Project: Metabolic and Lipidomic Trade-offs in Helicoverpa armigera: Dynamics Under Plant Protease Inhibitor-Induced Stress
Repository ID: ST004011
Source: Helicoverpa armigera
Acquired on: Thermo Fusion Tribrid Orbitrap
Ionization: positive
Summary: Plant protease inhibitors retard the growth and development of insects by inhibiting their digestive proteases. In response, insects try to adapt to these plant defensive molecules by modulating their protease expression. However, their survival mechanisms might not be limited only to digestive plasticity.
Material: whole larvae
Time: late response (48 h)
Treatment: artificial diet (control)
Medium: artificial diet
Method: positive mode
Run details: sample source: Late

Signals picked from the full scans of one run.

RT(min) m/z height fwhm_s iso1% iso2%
3.25 1017.6876 3.0e6 12 49 14
3.25 805.0112 2.9e6 11 84 -
3.25 1066.1862 1.6e6 7 36 -
3.25 1039.6692 1.1e6 11 52 -
3.28 522.3555 6.8e8 16 29 5
3.28 1043.7028 3.0e7 12 60 21
3.28 523.3345 1.3e6 16 - -
3.31 454.2925 3.9e6 18 29 -
3.31 504.3449 1.8e6 14 27 8
3.31 975.6408 1.1e6 14 54 19
3.34 480.3082 5.9e7 16 25 3
3.34 1001.6562 1.0e7 12 57 16
3.34 339.2890 3.1e6 16 27 -
3.34 959.6097 2.0e6 12 56 14
3.34 353.3523 1.0e6 19 24 -
3.37 1023.6384 2.7e6 18 50 17
3.43 502.2905 2.0e6 36 28 -
3.52 426.3575 7.8e6 16 28 4
3.55 411.3214 6.8e6 16 26 3
3.58 433.3034 1.3e6 16 24 -
3.61 309.2421 1.3e6 25 23 -
3.64 1006.6379 3.3e6 13 61 21
3.67 485.2895 1.0e7 16 33 7
3.67 502.3161 8.7e6 16 31 -
3.67 548.3707 4.0e6 14 28 6
3.67 1028.6198 2.0e6 16 61 21
3.67 530.3471 1.2e6 21 34 -
3.70 507.2715 3.1e6 18 37 7
3.70 523.2453 1.6e6 23 28 7
3.82 324.2894 1.8e6 14 22 2
3.85 510.3553 1.6e6 16 28 5
4.18 531.2739 2.7e6 16 36 7
4.18 548.3006 1.6e6 16 38 7
4.33 402.3939 2.2e6 16 29 3
4.36 377.2660 1.7e6 23 22 3
4.42 358.3678 4.1e7 16 24 3
4.45 534.4516 3.1e6 12 37 7
4.69 311.2578 2.0e6 16 19 2
4.75 314.3417 1.9e6 16 19 2
4.81 315.2527 1.3e7 16 20 2
4.81 337.2346 7.0e6 13 20 2
4.81 259.1902 1.6e6 16 16 -
4.92 695.3918 3.0e6 13 44 7
4.92 682.3626 9.8e5 11 38 9
4.95 679.4178 7.6e6 14 43 10
4.95 659.2870 2.4e6 11 37 7
4.95 637.3053 2.4e6 13 37 8
4.99 674.4628 1.2e7 14 44 10
4.99 654.3320 9.8e6 13 37 8
4.99 428.3730 4.2e6 18 27 4
5.05 427.3028 5.9e6 13 23 3
5.05 550.3866 2.4e6 15 31 6
5.05 387.3102 1.2e6 13 23 -
5.14 326.3050 1.8e6 15 21 3
5.17 372.3469 1.4e6 15 25 3
5.20 524.3710 1.9e7 15 29 5
5.20 546.3529 5.2e6 11 30 5
5.20 482.3239 2.1e6 15 26 4
5.23 601.3710 2.3e6 13 36 7
5.26 596.4157 1.5e6 15 35 8
5.35 563.3488 1.4e6 13 31 5
5.53 428.4096 6.5e6 11 29 4
5.62 353.2660 5.3e6 18 21 2
5.68 313.2735 1.0e6 34 21 -
5.74 532.3996 3.9e6 11 35 7
5.74 437.3412 2.8e6 11 31 5
5.74 455.3518 2.4e6 11 31 6
5.74 537.3549 1.9e6 16 36 6
5.89 523.3758 1.5e7 11 34 6
5.89 539.3497 2.0e6 11 37 5
5.89 379.2816 1.1e6 15 20 2
5.92 423.3620 1.6e7 15 33 5
5.92 441.3725 5.2e6 15 33 5
5.92 405.3514 3.4e6 15 33 6
5.92 518.4204 2.1e6 15 34 6
5.92 640.4784 1.5e6 27 38 7
5.92 501.3937 1.2e6 15 36 6
5.95 466.3291 9.6e5 15 28 4
5.98 624.4835 1.4e6 36 40 -
6.32 398.4353 1.1e6 14 27 3
6.41 521.3599 1.4e6 13 31 -
6.41 516.4045 1.0e6 13 36 6
6.59 565.3646 1.4e6 13 32 5
6.86 455.3344 5.6e6 13 27 4
7.05 485.5037 9.8e5 14 35 5
7.14 816.5747 1.5e6 16 49 14
7.17 439.3179 5.4e6 11 29 4
7.17 455.2925 1.0e6 9 23 -
7.17 406.3289 1.0e6 34 22 3
7.20 434.3626 1.4e7 13 30 5
7.20 357.3148 6.6e6 13 26 3
7.20 339.3043 2.0e6 13 28 3
7.23 456.4409 3.7e7 13 31 5
7.29 478.4228 1.0e6 13 33 -
7.32 381.2972 1.1e7 13 23 3
7.32 739.6058 2.8e6 13 49 12
7.35 1036.6902 1.5e6 13 63 21
7.71 661.5167 1.7e6 16 46 8
7.74 391.2840 1.9e6 16 26 3
7.74 925.5201 1.4e6 27 50 -
7.74 539.3140 1.0e6 27 33 5
7.86 371.3153 5.0e6 13 25 3
7.89 393.2972 2.4e6 15 24 3
8.05 818.5904 1.1e6 15 49 14
8.20 528.4984 1.8e6 22 37 6
8.26 513.5352 9.5e5 14 39 6
8.47 484.4725 1.3e8 18 33 6
8.47 615.4594 2.2e6 9 39 -
8.47 763.5331 1.5e6 9 54 -
8.47 610.5040 1.4e6 11 36 -
8.47 586.5039 1.0e6 11 34 10
8.50 617.4752 2.9e6 9 43 8
8.50 591.4594 2.1e6 9 34 8
8.50 612.5198 2.1e6 16 40 -
8.50 932.6248 1.0e6 9 61 -
8.50 800.5804 1.0e6 30 52 -
8.50 758.5786 9.7e5 11 44 34
8.50 506.4540 9.6e5 20 35 5
8.59 675.6760 1.2e7 11 51 12
8.59 338.3414 1.0e7 13 23 2
8.59 360.3233 1.4e6 9 22 -
8.62 934.6402 3.1e7 9 62 21
8.62 939.5948 6.3e6 11 62 21
8.62 955.5692 1.0e6 13 67 30
8.65 429.3725 1.1e6 13 32 5
8.71 431.1785 3.1e7 13 29 4
8.77 798.5642 1.5e6 24 51 -
8.93 381.3724 1.3e6 13 27 4
9.02 556.5298 2.5e6 15 38 7
9.12 498.4879 1.2e6 18 33 7
9.18 577.4825 1.2e6 27 36 7
9.18 617.4750 1.2e6 35 40 -
9.24 502.4253 1.0e7 13 36 7
9.24 507.3805 3.3e6 15 36 6
9.24 425.3774 1.3e6 13 32 5
9.27 778.5379 1.7e6 15 49 12
9.27 702.5067 1.4e6 17 42 10
9.33 670.4678 4.3e6 11 42 10
9.39 556.5298 5.7e6 15 37 7
9.39 368.3883 1.2e6 13 24 3
9.45 800.5799 2.5e6 22 51 -
9.45 774.5643 1.3e6 22 46 -
9.48 673.5275 5.8e6 17 42 27
9.55 673.5032 1.1e6 15 47 -
9.58 645.5215 1.1e6 11 54 -
9.61 788.5431 1.0e6 16 45 9
9.64 462.1463 2.0e6 192 - -
9.64 512.4737 1.2e6 7 - -
9.67 512.5038 5.2e8 14 36 6
9.67 534.4853 4.1e6 11 33 -
9.70 512.4829 2.8e6 18 54 -
9.70 513.4834 1.1e6 16 - -
9.70 689.5461 1.0e6 16 43 11
9.76 754.5379 7.2e6 16 46 11
9.76 804.5538 2.9e6 14 56 15
9.82 431.3517 2.9e6 15 27 -
9.82 633.4962 1.8e6 16 41 10
9.82 760.4887 1.0e6 13 56 -
9.85 738.5067 1.2e7 13 45 12
9.85 447.3466 9.2e5 22 33 -
9.88 852.5597 2.4e6 17 43 12
9.88 538.5192 1.3e6 24 - -
9.91 780.5541 9.9e7 13 48 14
9.91 802.5356 1.3e7 9 47 6
9.91 870.5233 1.3e6 11 55 16
9.94 675.5436 2.9e7 11 38 9
9.94 697.5255 4.1e6 9 44 8
9.94 592.4930 1.6e6 15 43 -
9.94 631.4909 1.1e6 37 45 -
9.97 728.5227 1.9e6 18 44 9
9.97 409.4037 1.8e6 15 28 -
10.00 584.5611 2.0e6 15 42 8
10.12 764.5434 2.3e6 15 44 12
10.12 704.5224 1.7e6 26 42 11
10.12 687.5434 1.1e6 22 41 -
10.12 688.4911 9.4e5 15 41 10
10.15 717.5540 7.1e6 17 43 10
10.15 429.3724 2.6e6 24 33 4
10.15 878.5752 1.7e6 15 50 18
10.15 650.5353 1.6e6 17 43 -
10.15 655.4908 1.5e6 19 39 -
10.19 596.5249 2.5e6 22 37 9
10.19 579.4983 2.0e6 20 42 8
10.22 768.5536 6.5e6 19 48 12
10.22 698.4989 4.0e6 11 44 11
10.22 786.5273 1.8e6 26 45 13
10.25 742.5381 3.2e6 11 44 10
10.28 526.5191 2.2e6 11 36 7
10.31 752.5203 2.7e6 13 47 -
10.31 601.4802 2.2e6 20 44 -
10.34 730.5383 2.8e7 17 45 12
10.34 561.4875 2.6e6 24 38 7
10.34 677.5599 2.0e6 15 44 10
10.34 445.3673 1.2e6 11 32 5
10.34 764.5221 1.0e6 15 61 18
10.34 626.5355 9.5e5 39 - -
10.37 778.5357 6.0e6 11 46 -
10.37 659.5117 3.2e6 13 38 8
10.37 396.4197 2.9e6 11 23 4
10.37 568.4935 2.4e6 23 38 -
10.37 802.5957 1.9e6 17 49 -
10.37 736.4888 1.7e6 9 44 -
10.37 784.4866 1.1e6 9 42 -
10.40 740.5226 1.2e8 15 45 11
10.40 756.5538 1.1e8 18 45 11
10.40 714.5068 3.0e7 13 43 10
10.40 762.5041 6.6e6 11 43 -
10.40 599.4645 1.1e6 13 44 -
10.40 295.2265 1.1e6 34 - -
10.43 806.5704 4.1e6 11 58 15
10.43 551.4669 3.1e6 15 44 -
10.46 689.5590 6.4e6 16 35 16
10.46 577.4826 3.2e6 21 44 -
10.46 854.5754 1.7e6 25 57 -
10.49 584.5609 2.5e6 14 35 -
10.49 782.5032 1.5e6 14 - -
10.49 718.5379 1.3e6 25 46 -
10.55 782.5699 1.0e9 21 48 13
10.55 719.5701 4.5e6 19 51 11
10.55 783.5288 3.1e6 21 28 -
10.55 702.5066 1.6e6 18 49 -
10.55 776.1231 9.5e5 16 - -
10.55 789.1006 9.5e5 14 55 -
10.58 701.5589 4.2e7 19 43 10
10.58 594.5089 5.5e6 34 40 -
10.58 1184.3408 1.8e6 19 151 -
10.61 782.6129 5.1e6 23 - -
10.61 731.5698 3.2e6 21 44 12
10.61 793.5585 2.4e6 18 89 -
10.61 782.6250 2.3e6 19 - -
10.61 1195.3313 1.4e6 18 113 -
10.61 1185.8460 1.4e6 11 - -
10.61 782.6367 1.3e6 23 - -
10.64 805.0531 2.8e6 21 - -
10.70 723.5403 1.5e6 21 45 -
10.73 880.5905 1.1e7 17 54 17
10.73 863.5647 2.9e6 17 46 13
10.73 872.5376 2.1e6 19 51 -
10.73 796.5921 1.6e6 14 47 -
10.73 683.5098 1.2e6 12 58 -
10.73 577.5187 9.6e5 18 42 -
10.73 885.5451 9.3e5 17 46 -
10.76 804.5509 4.2e7 26 50 12
10.76 661.5276 2.2e7 12 40 7
10.76 1194.8175 8.8e6 9 74 33
10.76 652.5509 5.2e6 12 56 -
10.76 728.5228 2.4e6 12 47 -
10.76 766.5589 2.3e6 16 46 -
10.76 510.4877 2.0e6 12 35 -
10.76 626.5352 1.8e6 17 41 -
10.76 820.5259 1.7e6 23 35 -
10.76 603.5343 1.5e6 18 47 -
10.76 612.5924 1.2e6 11 35 -
10.76 657.5061 1.2e6 11 49 -
10.79 540.5350 3.8e8 11 37 7
10.79 744.5495 3.0e7 26 45 11
10.79 690.5067 8.0e6 12 38 13
10.79 534.4879 2.6e6 11 36 -
10.79 581.5137 1.8e6 12 26 -
10.79 492.4773 1.6e6 11 44 -
10.79 532.4699 1.6e6 9 28 -
10.79 562.5167 1.4e6 9 - -
10.79 563.5030 1.3e6 14 46 -
10.82 766.5357 2.2e6 12 46 -
10.82 429.3724 1.5e6 11 23 -
10.84 770.5693 2.5e7 14 48 12
10.84 792.5506 2.5e6 9 - -
10.84 724.5278 1.8e6 12 44 -
10.84 721.5857 1.7e6 11 48 -
10.84 599.4644 1.3e6 11 33 -
10.84 603.4958 1.0e6 12 47 -
10.87 788.5427 8.2e6 12 47 18
10.87 566.5505 2.6e6 16 48 -
10.87 808.5848 1.9e6 21 43 -
10.87 703.5385 1.4e6 19 - -
10.90 716.5226 2.2e8 11 42 10
10.90 738.5044 9.1e6 11 43 -
10.90 706.5383 2.3e6 14 37 8
10.90 575.5031 1.3e6 19 36 -
10.93 725.5567 3.4e6 12 47 9
10.93 724.5714 9.4e5 14 58 -
10.96 703.5748 1.6e8 14 44 10
10.96 733.5839 2.5e6 14 48 11
10.96 742.5776 1.2e6 7 45 -
10.99 742.5381 2.1e8 14 45 -
10.99 764.5196 6.2e6 14 47 -
10.99 610.5403 1.2e6 16 41 -
11.02 732.5536 7.6e7 12 44 11
11.02 754.5354 1.8e6 10 43 -
11.05 715.5750 3.4e6 17 45 -
11.05 628.5508 9.9e5 12 39 -
11.08 745.5847 2.4e7 15 47 12
11.08 780.5520 1.6e7 27 47 -
11.08 769.5599 1.4e6 17 69 -
11.11 758.5693 7.0e8 17 46 12
11.13 758.6098 3.8e6 17 - -
11.13 758.6017 3.7e6 20 - -
11.16 784.6281 5.6e6 8 50 -
11.16 882.6073 2.5e6 17 43 -
11.16 783.0718 1.5e6 19 - -
11.16 1161.3488 1.1e6 19 116 -
11.16 675.5433 1.0e6 10 - -
11.19 784.5854 1.0e9 22 49 13
11.19 687.5433 2.1e6 15 53 -
11.19 518.4926 1.8e6 14 33 -
11.19 654.5662 1.5e6 17 47 -
11.19 758.5170 1.5e6 19 - -
11.22 784.5426 6.2e6 20 46 15
11.22 785.5444 3.3e6 20 27 -
11.22 798.6082 1.3e6 12 - -
11.22 1174.3564 1.3e6 15 130 -
11.25 795.5754 2.1e6 19 86 -
11.28 730.5377 5.8e6 15 47 -
11.28 705.5919 3.9e6 17 47 12
11.28 793.5572 1.3e6 22 - -
11.28 1198.3547 1.0e6 12 98 -
11.30 784.6405 2.3e6 19 46 -
11.30 784.6527 1.5e6 19 43 -
11.33 806.5664 2.4e7 24 45 10
11.33 700.5274 2.0e6 12 34 -
11.33 1185.3468 1.2e6 17 146 -
11.33 796.5778 1.2e6 20 - -
11.36 1198.8572 1.2e6 12 87 -
11.36 794.0601 1.1e6 19 - -
11.39 807.0688 1.7e6 14 15 -
11.39 612.5922 1.5e6 14 39 -
11.39 874.5554 1.2e6 14 53 -
11.42 747.5722 8.6e6 14 22 -
11.42 810.6004 7.1e6 19 56 14
11.42 582.5087 2.4e6 14 38 -
11.42 750.5434 1.7e6 14 52 -
11.42 702.5436 9.3e5 12 44 -
11.45 718.5377 7.4e7 12 43 10
11.45 740.5205 3.2e6 14 41 -
11.45 790.5586 2.2e6 15 45 -
11.45 556.5297 9.5e5 12 37 -
11.48 747.6003 1.9e7 15 47 9
11.48 802.5971 7.5e6 10 63 14
11.50 726.5430 1.6e7 19 44 -
11.50 717.5902 1.0e7 17 42 10
11.50 538.5189 7.8e6 10 35 -
11.50 520.5083 4.2e6 12 37 9
11.50 560.5012 1.1e6 10 - -
11.53 689.5587 1.3e7 12 40 10
11.53 759.5992 7.2e6 17 49 14
11.53 562.5189 6.0e6 14 45 8
11.53 752.5582 4.8e6 10 42 -
11.53 608.5245 4.3e6 26 38 6
11.53 751.5718 3.2e6 17 - -
11.53 728.6027 2.2e6 12 - -
11.56 729.5901 9.5e7 15 46 11
11.59 744.5537 2.0e8 15 45 11
11.62 634.5403 3.4e7 12 44 9
11.62 728.5591 1.2e7 15 - -
11.62 766.5351 6.9e6 17 43 9
11.62 770.5692 6.2e6 15 49 -
11.65 772.5847 3.9e7 15 47 12
11.65 639.4954 2.2e6 12 44 12
11.68 490.4251 1.6e7 9 33 6
11.68 473.3985 6.4e6 9 35 5
11.68 279.2315 2.7e6 10 19 -
11.68 798.6003 2.5e6 12 59 -
11.68 788.6174 1.5e6 5 57 -
11.68 794.5657 1.3e6 14 - -
11.68 532.4392 1.2e6 10 29 -
11.70 568.5661 1.2e8 10 41 7
11.70 768.5903 1.7e6 10 46 -
11.70 719.6067 1.6e6 10 56 -
11.70 752.5760 1.1e6 17 27 -
11.73 749.6168 6.4e6 12 45 10
11.76 782.5675 1.6e7 12 49 -
11.76 734.5691 1.0e7 12 49 10
11.76 760.6254 2.7e6 10 - -
11.76 760.6374 1.4e6 12 - -
11.76 537.5349 1.3e6 10 54 -
11.76 772.0763 1.2e6 7 - -
11.79 760.5849 5.0e8 15 45 12
11.79 594.5816 8.0e6 15 39 8
11.79 785.0869 9.6e5 19 - -
11.82 760.5526 2.4e6 9 - -
11.85 680.4800 1.4e8 14 46 11
11.85 786.6425 1.7e6 10 51 -
11.85 663.4203 1.2e6 12 - -
11.85 429.3722 1.1e6 19 32 -
11.85 582.5450 9.9e5 17 46 -
11.88 663.4535 1.9e8 14 46 11
11.88 731.6058 1.8e8 19 45 11
11.88 773.6164 1.9e7 20 49 11
11.88 753.5879 4.3e6 17 39 -
11.88 685.4351 3.7e6 15 48 14
11.88 546.5241 2.9e6 15 38 -
11.88 702.5435 1.4e6 17 42 -
11.88 762.6168 1.2e6 10 27 -
11.88 707.4899 1.1e6 17 38 -
11.88 708.5110 1.0e6 24 56 -
11.91 762.6207 1.0e6 17 33 -
11.93 704.5590 2.0e6 14 - -
11.96 728.5587 6.6e7 15 43 -
11.99 750.5407 2.7e6 17 41 -
11.99 798.0931 1.0e6 24 - -
